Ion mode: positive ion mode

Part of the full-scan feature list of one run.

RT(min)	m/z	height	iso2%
4.79	115.965	1.7e1	-
4.79	110.018	1.3e1	-
4.80	595.167	4.4e1	-
4.80	186.959	3.8e1	-
4.82	624.282	1.1e1	-
4.83	112.961	1.2e1	-
4.84	100.508	1.1e1	-
4.85	169.977	1.7e1	-
4.85	154.987	1.2e1	-
4.85	186.962	3.3e1	-
4.85	117.939	1.1e1	-
4.85	114.969	1.1e1	-
4.86	428.066	3.0e1	-
4.86	833.209	1.9e1	-
4.87	800.228	2.2e1	-
4.87	1624.381	1.7e1	-
4.88	147.047	5.3e1	-
4.88	195.064	2.6e1	-
4.88	165.054	1.6e1	-
4.88	398.059	1.6e1	-
4.89	1564.347	5.2e1	-
4.89	515.116	3.7e1	-
4.89	1594.351	3.2e1	75
4.89	648.081	2.7e1	-
4.89	363.078	1.8e1	-
4.89	414.064	1.7e1	-
4.89	1256.226	1.5e1	-
4.89	516.126	1.4e1	-
4.90	330.074	5.1e1	-
4.90	776.237	2.7e1	-
4.90	1563.409	1.5e1	-
4.90	1155.202	1.5e1	-
4.90	914.112	1.2e1	-
4.90	413.062	3.2e1	-
4.90	649.074	2.7e1	-
4.92	341.139	1.1e1	-
4.93	657.198	3.7e1	-
4.94	851.268	1.9e1	-
4.95	851.247	1.7e1	-
4.95	175.150	1.3e1	-
4.96	389.143	2.0e1	-
4.97	225.077	2.7e1	-
4.97	112.015	2.0e1	-
4.97	401.147	1.9e1	-
4.98	579.179	3.0e1	-
4.98	332.079	1.3e1	-
4.99	579.170	3.7e1	-
4.99	355.123	3.7e1	-
5.00	186.961	4.4e1	-
5.00	158.003	1.4e1	-
5.01	110.017	1.2e1	-
5.01	497.148	3.1e1	-
5.01	578.160	2.2e1	-
5.02	671.190	5.2e1	-
5.03	594.269	3.3e1	-
5.03	624.272	2.2e1	-
5.03	112.964	1.9e1	-
5.04	209.156	2.4e1	-
5.05	510.235	2.2e1	-
5.05	738.115	2.1e1	-
5.06	169.980	1.8e1	-
5.06	577.304	1.4e1	-
5.07	371.204	1.6e1	-
5.07	100.510	1.1e1	-
5.10	141.961	4.5e1	-
5.10	711.200	2.1e1	-
5.10	130.012	1.0e1	-
5.12	347.074	2.4e1	-
5.12	447.182	4.5e1	-
5.13	171.994	1.5e1	-
5.14	351.078	1.2e1	-
5.15	191.144	4.3e1	-
5.15	493.146	1.9e1	-
5.16	596.170	1.8e1	-
5.17	802.226	3.5e1	-
5.18	115.967	1.8e1	-
5.18	110.018	1.5e1	-
5.18	655.190	1.3e1	-
5.18	824.114	1.2e1	-
5.19	594.278	3.6e1	-
5.19	336.185	2.0e1	-
5.20	477.285	1.8e1	-
5.20	154.994	1.7e1	-
5.21	169.983	1.9e1	-
5.22	503.190	4.4e1	-
5.23	497.151	4.0e1	-
5.23	433.119	2.9e1	-
5.24	801.243	2.9e1	-
5.24	171.998	1.3e1	-
5.24	159.968	1.1e1	-
5.25	112.017	2.2e1	-
5.25	769.147	1.7e1	-
5.25	761.251	1.5e1	-
5.26	105.035	2.3e1	-
5.26	169.978	1.5e1	-
5.28	891.195	4.3e1	-
5.31	988.290	3.2e1	-
5.31	1531.333	2.1e1	-
5.32	592.064	5.1e1	-
5.33	522.260	2.6e1	-
